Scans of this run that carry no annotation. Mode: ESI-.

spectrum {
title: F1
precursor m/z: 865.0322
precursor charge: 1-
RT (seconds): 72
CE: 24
mass | height [%]
127.000 | 46
141.016 | 100
209.004 | 23
223.020 | 43
291.008 | 48
305.024 | 60
373.011 | 30
387.027 | 26
454.932 | 8
536.934 | 9
}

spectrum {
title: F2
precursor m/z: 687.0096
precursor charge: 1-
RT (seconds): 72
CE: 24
mass | height [%]
112.985 | 14
127.000 | 100
141.016 | 74
194.989 | 7
209.004 | 36
223.020 | 20
276.992 | 18
291.008 | 43
305.024 | 15
373.012 | 12
}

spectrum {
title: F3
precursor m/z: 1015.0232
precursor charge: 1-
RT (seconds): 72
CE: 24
mass | height [%]
127.000 | 48
141.016 | 100
209.005 | 30
223.020 | 48
291.009 | 71
305.023 | 56
373.011 | 56
387.029 | 35
536.935 | 18
618.936 | 19
}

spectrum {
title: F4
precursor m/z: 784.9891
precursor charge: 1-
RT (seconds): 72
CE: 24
mass | height [%]
59.012 | 8
127.000 | 64
141.016 | 100
209.004 | 23
223.020 | 32
291.008 | 43
305.024 | 35
373.012 | 19
387.026 | 10
454.929 | 10
}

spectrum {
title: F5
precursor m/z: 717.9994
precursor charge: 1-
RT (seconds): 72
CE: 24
mass | height [%]
59.012 | 6
127.000 | 43
141.016 | 100
142.020 | 9
209.004 | 15
223.020 | 26
291.008 | 20
305.024 | 25
372.928 | 7
386.944 | 7
}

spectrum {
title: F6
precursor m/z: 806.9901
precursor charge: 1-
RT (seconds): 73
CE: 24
mass | height [%]
57.975 | 23
94.923 | 21
127.000 | 34
141.016 | 30
314.970 | 56
328.985 | 99
396.973 | 96
410.989 | 100
776.185 | 24
}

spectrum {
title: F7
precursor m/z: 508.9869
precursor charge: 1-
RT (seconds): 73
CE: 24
mass | height [%]
59.013 | 9
112.985 | 59
127.000 | 100
141.016 | 96
194.988 | 16
209.004 | 17
223.020 | 15
246.982 | 8
276.993 | 11
342.897 | 7
}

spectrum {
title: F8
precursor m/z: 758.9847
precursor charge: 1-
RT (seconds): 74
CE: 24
mass | height [%]
65.907 | 27
92.073 | 82
116.972 | 100
127.000 | 51
141.016 | 96
198.975 | 39
265.782 | 34
266.964 | 38
280.980 | 50
362.979 | 45
}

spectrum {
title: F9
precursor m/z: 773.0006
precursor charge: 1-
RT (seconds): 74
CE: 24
mass | height [%]
116.971 | 100
127.000 | 76
141.016 | 89
222.893 | 33
253.188 | 33
280.979 | 41
448.350 | 37
}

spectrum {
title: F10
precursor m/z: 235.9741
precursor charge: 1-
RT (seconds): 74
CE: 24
mass | height [%]
59.013 | 100
92.927 | 3
96.968 | 3
112.984 | 4
154.011 | 2
154.061 | 4
154.928 | 7
191.984 | 8
207.953 | 3
235.974 | 4
}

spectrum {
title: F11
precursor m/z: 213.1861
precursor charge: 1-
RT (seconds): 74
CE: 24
mass | height [%]
59.012 | 21
78.958 | 20
85.902 | 5
130.087 | 12
131.082 | 34
145.097 | 6
168.920 | 10
169.918 | 8
213.186 | 100
}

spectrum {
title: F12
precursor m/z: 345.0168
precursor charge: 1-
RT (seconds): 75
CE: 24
mass | height [%]
59.012 | 18
99.005 | 4
112.985 | 39
127.000 | 30
141.016 | 100
142.020 | 4
178.907 | 3
181.009 | 4
260.892 | 21
324.887 | 3
}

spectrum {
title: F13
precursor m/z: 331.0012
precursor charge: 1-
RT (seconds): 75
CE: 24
mass | height [%]
59.013 | 12
112.984 | 21
127.000 | 100
140.933 | 3
141.016 | 52
142.020 | 3
166.993 | 3
246.981 | 7
260.893 | 17
310.870 | 3
}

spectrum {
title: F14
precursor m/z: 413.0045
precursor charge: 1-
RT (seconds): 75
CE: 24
mass | height [%]
59.013 | 9
92.075 | 9
112.985 | 21
127.000 | 100
141.016 | 59
209.004 | 9
232.965 | 9
246.980 | 24
260.893 | 20
310.871 | 8
}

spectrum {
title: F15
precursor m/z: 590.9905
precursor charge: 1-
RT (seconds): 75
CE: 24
mass | height [%]
92.074 | 20
112.985 | 38
127.000 | 100
141.016 | 52
246.982 | 33
276.994 | 18
328.986 | 39
358.913 | 31
372.926 | 25
514.322 | 17
}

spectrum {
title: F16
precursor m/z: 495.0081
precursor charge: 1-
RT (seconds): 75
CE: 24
mass | height [%]
92.076 | 22
112.985 | 27
127.000 | 100
141.016 | 96
209.003 | 16
232.965 | 19
246.983 | 38
248.997 | 12
314.969 | 21
328.986 | 37
}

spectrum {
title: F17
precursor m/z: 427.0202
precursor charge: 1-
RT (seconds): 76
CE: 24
mass | height [%]
59.012 | 14
78.958 | 13
112.985 | 22
127.000 | 52
134.047 | 11
141.016 | 100
246.982 | 9
260.893 | 25
324.886 | 9
328.044 | 12
}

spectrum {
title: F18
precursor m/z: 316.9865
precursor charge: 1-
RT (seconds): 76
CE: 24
mass | height [%]
59.013 | 67
92.076 | 15
112.985 | 46
127.000 | 100
141.016 | 29
191.984 | 14
216.928 | 12
232.967 | 17
234.977 | 12
235.974 | 47
}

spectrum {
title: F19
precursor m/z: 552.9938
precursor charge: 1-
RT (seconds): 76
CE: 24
mass | height [%]
59.013 | 18
62.986 | 15
66.059 | 11
67.941 | 12
127.000 | 38
141.016 | 100
296.971 | 17
}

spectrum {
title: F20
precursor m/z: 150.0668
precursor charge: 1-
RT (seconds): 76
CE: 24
mass | height [%]
65.013 | 86
65.997 | 100
80.049 | 23
83.024 | 59
91.029 | 19
92.024 | 41
106.040 | 24
108.019 | 15
136.015 | 28
150.067 | 51
}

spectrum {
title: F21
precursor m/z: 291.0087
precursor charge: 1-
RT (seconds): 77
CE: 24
mass | height [%]
59.013 | 29
60.016 | 2
78.958 | 2
92.072 | 2
127.000 | 100
128.003 | 5
141.016 | 45
142.019 | 4
152.939 | 2
262.259 | 2
}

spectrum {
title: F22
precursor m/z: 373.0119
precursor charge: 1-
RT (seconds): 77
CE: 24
mass | height [%]
59.012 | 14
92.071 | 3
127.000 | 100
141.016 | 71
190.851 | 3
198.030 | 3
199.161 | 3
209.004 | 5
223.019 | 3
290.925 | 3
}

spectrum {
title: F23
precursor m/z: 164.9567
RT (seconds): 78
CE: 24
mass | height [%]
78.958 | 19
96.968 | 100
138.055 | 2
162.893 | 2
}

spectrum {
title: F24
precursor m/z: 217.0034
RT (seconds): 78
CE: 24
mass | height [%]
59.013 | 65
60.016 | 2
78.958 | 26
96.968 | 100
111.961 | 2
135.044 | 4
174.992 | 32
198.917 | 16
215.010 | 3
217.003 | 32
}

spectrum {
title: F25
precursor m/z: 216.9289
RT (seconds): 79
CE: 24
mass | height [%]
59.013 | 69
78.958 | 31
91.054 | 2
92.074 | 2
96.968 | 100
135.044 | 14
174.992 | 35
191.054 | 2
198.918 | 17
215.011 | 3
}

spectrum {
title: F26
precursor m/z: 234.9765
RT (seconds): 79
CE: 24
mass | height [%]
59.013 | 100
96.968 | 4
112.985 | 2
127.000 | 4
175.962 | 3
190.986 | 3
191.983 | 9
207.952 | 5
208.952 | 3
234.978 | 3
}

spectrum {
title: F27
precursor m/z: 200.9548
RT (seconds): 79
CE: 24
mass | height [%]
59.013 | 93
65.909 | 4
78.958 | 100
157.035 | 9
159.893 | 9
199.134 | 7
199.170 | 35
200.955 | 11
}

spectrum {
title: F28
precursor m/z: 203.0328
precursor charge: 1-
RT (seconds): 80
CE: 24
mass | height [%]
59.012 | 17
72.008 | 2
78.958 | 4
116.049 | 5
121.028 | 100
122.032 | 8
135.044 | 8
160.892 | 3
160.976 | 3
174.992 | 7
}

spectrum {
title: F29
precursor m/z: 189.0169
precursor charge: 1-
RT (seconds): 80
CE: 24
mass | height [%]
54.975 | 1
59.012 | 3
63.020 | 1
69.051 | 1
78.958 | 6
121.028 | 100
122.032 | 12
156.894 | 3
159.014 | 2
160.976 | 6
}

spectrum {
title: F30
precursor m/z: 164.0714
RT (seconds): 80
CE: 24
mass | height [%]
72.008 | 6
78.958 | 18
96.968 | 100
105.045 | 1
106.040 | 1
121.028 | 2
138.055 | 2
147.044 | 19
148.048 | 2
164.071 | 15
}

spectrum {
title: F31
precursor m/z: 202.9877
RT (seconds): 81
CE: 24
mass | height [%]
59.013 | 13
78.958 | 4
116.050 | 5
121.029 | 100
122.032 | 7
135.044 | 7
159.092 | 3
160.976 | 3
174.992 | 7
202.987 | 3
}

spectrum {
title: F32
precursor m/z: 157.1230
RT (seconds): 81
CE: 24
mass | height [%]
59.013 | 100
78.958 | 5
89.023 | 7
96.968 | 21
100.932 | 11
113.096 | 6
113.925 | 6
115.920 | 36
116.928 | 9
157.123 | 48
}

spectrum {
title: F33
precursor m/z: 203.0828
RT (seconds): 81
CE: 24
mass | height [%]
59.013 | 16
72.008 | 2
78.958 | 4
116.050 | 7
121.028 | 100
122.032 | 8
135.044 | 8
160.976 | 2
174.992 | 7
203.082 | 9
}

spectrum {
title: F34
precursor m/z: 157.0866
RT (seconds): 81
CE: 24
mass | height [%]
59.013 | 100
78.958 | 6
89.023 | 8
96.968 | 15
100.932 | 10
113.096 | 7
113.925 | 9
115.920 | 39
116.928 | 5
157.086 | 21
}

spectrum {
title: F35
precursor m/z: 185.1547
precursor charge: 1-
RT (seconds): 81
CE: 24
mass | height [%]
78.958 | 22
85.028 | 15
96.968 | 15
140.034 | 14
141.091 | 17
141.127 | 22
159.014 | 14
183.102 | 20
183.140 | 16
185.154 | 100
}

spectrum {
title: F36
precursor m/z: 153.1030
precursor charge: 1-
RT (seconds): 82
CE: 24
mass | height [%]
57.033 | 29
59.012 | 78
65.997 | 75
78.958 | 27
81.044 | 29
95.060 | 78
96.968 | 100
107.049 | 51
136.016 | 28
153.102 | 58
}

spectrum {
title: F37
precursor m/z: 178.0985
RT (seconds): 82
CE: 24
mass | height [%]
59.013 | 9
78.958 | 17
91.920 | 1
96.968 | 100
120.056 | 2
178.098 | 7
}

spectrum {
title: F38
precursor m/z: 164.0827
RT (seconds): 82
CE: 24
mass | height [%]
72.008 | 2
78.958 | 18
96.968 | 100
105.044 | 2
106.040 | 1
121.028 | 2
147.044 | 11
148.048 | 2
161.893 | 2
164.083 | 2
}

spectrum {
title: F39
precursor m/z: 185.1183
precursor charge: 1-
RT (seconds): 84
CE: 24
mass | height [%]
59.012 | 23
96.969 | 15
141.091 | 15
141.127 | 18
183.138 | 26
185.118 | 100
}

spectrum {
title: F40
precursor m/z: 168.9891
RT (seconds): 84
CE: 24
mass | height [%]
52.980 | 5
67.028 | 6
72.876 | 5
78.958 | 25
110.025 | 5
125.096 | 9
158.826 | 5
168.989 | 100
}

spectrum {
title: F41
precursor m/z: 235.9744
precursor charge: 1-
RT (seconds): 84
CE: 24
mass | height [%]
59.013 | 100
60.016 | 1
190.986 | 1
191.984 | 6
207.954 | 3
208.950 | 2
235.975 | 3
}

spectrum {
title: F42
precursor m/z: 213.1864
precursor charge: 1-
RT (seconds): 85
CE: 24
mass | height [%]
59.013 | 11
78.958 | 22
131.082 | 10
149.015 | 6
168.920 | 19
168.989 | 14
169.918 | 9
211.135 | 7
213.186 | 100
}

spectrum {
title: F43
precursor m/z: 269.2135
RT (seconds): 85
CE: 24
mass | height [%]
52.912 | 11
59.013 | 62
78.958 | 22
159.125 | 14
186.939 | 100
200.955 | 45
267.233 | 14
269.216 | 92
}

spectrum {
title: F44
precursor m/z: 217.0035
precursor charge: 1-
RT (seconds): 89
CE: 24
mass | height [%]
59.013 | 100
78.958 | 12
96.968 | 34
174.992 | 55
175.996 | 3
182.860 | 3
187.204 | 2
198.918 | 4
215.010 | 3
217.003 | 54
}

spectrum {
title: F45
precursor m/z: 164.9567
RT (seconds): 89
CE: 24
mass | height [%]
59.012 | 2
78.958 | 17
83.023 | 3
90.922 | 2
96.968 | 100
105.045 | 2
106.040 | 2
121.027 | 3
138.056 | 4
162.893 | 3
}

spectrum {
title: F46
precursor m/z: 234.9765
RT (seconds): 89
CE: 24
mass | height [%]
59.013 | 100
175.963 | 1
190.986 | 1
191.984 | 8
207.951 | 4
208.951 | 2
233.154 | 1
234.977 | 2
}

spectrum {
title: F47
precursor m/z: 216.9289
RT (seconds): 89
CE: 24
mass | height [%]
59.013 | 100
60.016 | 2
78.958 | 11
96.969 | 31
111.924 | 2
174.992 | 57
175.995 | 4
182.860 | 3
198.918 | 3
215.010 | 6
}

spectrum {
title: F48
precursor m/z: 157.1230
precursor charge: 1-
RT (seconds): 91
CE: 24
mass | height [%]
59.013 | 69
78.958 | 11
96.969 | 23
99.924 | 5
100.932 | 8
113.096 | 12
113.925 | 5
115.920 | 25
116.927 | 6
157.123 | 100
}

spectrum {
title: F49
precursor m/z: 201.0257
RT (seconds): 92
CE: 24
mass | height [%]
59.013 | 100
78.958 | 13
110.948 | 4
116.927 | 6
155.902 | 7
157.035 | 7
159.893 | 8
199.133 | 8
199.170 | 38
201.025 | 26
}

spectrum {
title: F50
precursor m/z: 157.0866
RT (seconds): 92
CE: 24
mass | height [%]
59.013 | 100
78.958 | 12
89.023 | 9
96.968 | 36
100.932 | 9
113.096 | 23
115.920 | 36
116.928 | 15
139.076 | 9
157.087 | 64
}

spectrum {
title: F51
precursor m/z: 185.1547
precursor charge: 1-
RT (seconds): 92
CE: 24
mass | height [%]
54.018 | 6
61.976 | 7
82.988 | 7
105.925 | 9
140.091 | 9
141.091 | 8
183.139 | 11
185.154 | 100
}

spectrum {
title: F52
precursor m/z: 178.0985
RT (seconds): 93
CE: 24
mass | height [%]
59.013 | 38
78.958 | 27
89.924 | 4
90.922 | 3
90.932 | 5
92.928 | 4
96.968 | 100
120.056 | 8
158.925 | 4
178.098 | 19
}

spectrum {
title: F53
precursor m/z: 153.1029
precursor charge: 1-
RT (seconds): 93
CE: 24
mass | height [%]
59.012 | 62
65.997 | 52
67.029 | 26
81.045 | 65
95.060 | 100
96.968 | 71
109.039 | 29
118.899 | 59
120.896 | 51
153.103 | 67
}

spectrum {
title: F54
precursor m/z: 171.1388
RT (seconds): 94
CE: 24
mass | height [%]
57.033 | 10
71.049 | 12
89.023 | 29
127.112 | 36
136.140 | 10
153.092 | 10
168.990 | 11
169.087 | 14
169.124 | 9
171.139 | 100
}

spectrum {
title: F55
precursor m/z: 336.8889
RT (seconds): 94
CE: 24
mass | height [%]
528.887 | 67
835.313 | 62
1105.014 | 68
3958.183 | 98
4149.135 | 100
}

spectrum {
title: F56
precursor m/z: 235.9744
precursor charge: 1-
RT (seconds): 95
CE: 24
mass | height [%]
59.013 | 100
60.016 | 2
78.958 | 2
191.984 | 7
207.954 | 3
208.951 | 2
209.949 | 2
235.976 | 2
}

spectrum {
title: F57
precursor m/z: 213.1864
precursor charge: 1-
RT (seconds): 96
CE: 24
mass | height [%]
59.012 | 12
78.958 | 33
78.982 | 6
168.920 | 19
169.918 | 16
170.915 | 7
179.860 | 11
180.859 | 28
211.171 | 6
213.186 | 100
}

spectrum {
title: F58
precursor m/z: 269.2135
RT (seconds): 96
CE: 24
mass | height [%]
59.012 | 50
62.016 | 12
78.958 | 18
186.939 | 30
200.954 | 24
267.235 | 22
269.217 | 100
}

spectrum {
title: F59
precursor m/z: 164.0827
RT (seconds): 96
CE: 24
mass | height [%]
78.958 | 16
83.024 | 5
90.923 | 6
96.968 | 100
105.045 | 6
106.040 | 6
118.923 | 5
121.028 | 7
138.055 | 8
164.083 | 12
}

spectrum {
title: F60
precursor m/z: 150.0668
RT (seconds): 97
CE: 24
mass | height [%]
65.013 | 41
65.997 | 55
92.024 | 28
106.040 | 12
109.039 | 14
118.899 | 100
131.061 | 10
133.076 | 11
136.016 | 17
150.066 | 23
}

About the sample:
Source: Homo sapiens
Instrument: Thermo Q Exactive Orbitrap
Preparation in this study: Cells extracted with cold methanol (2e6 cells/mL), 30 min at -20C, clarified by centrifugation. Reversed-phase UPLC HSS T3, Q Exactive Orbitrap, top10 DDA, positive and negative modes; LipidSearch.
Study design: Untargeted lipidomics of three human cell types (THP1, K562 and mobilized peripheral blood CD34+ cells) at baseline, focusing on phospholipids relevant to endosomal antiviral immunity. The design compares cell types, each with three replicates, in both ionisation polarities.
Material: cultured cells
Strain: mobilized peripheral blood CD34+ cells
This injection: chromatography: Reversed phase; ACQUITY UPLC HSS T3 (150 x 2.1mm,1.8um); group: mPB-CD34+
Data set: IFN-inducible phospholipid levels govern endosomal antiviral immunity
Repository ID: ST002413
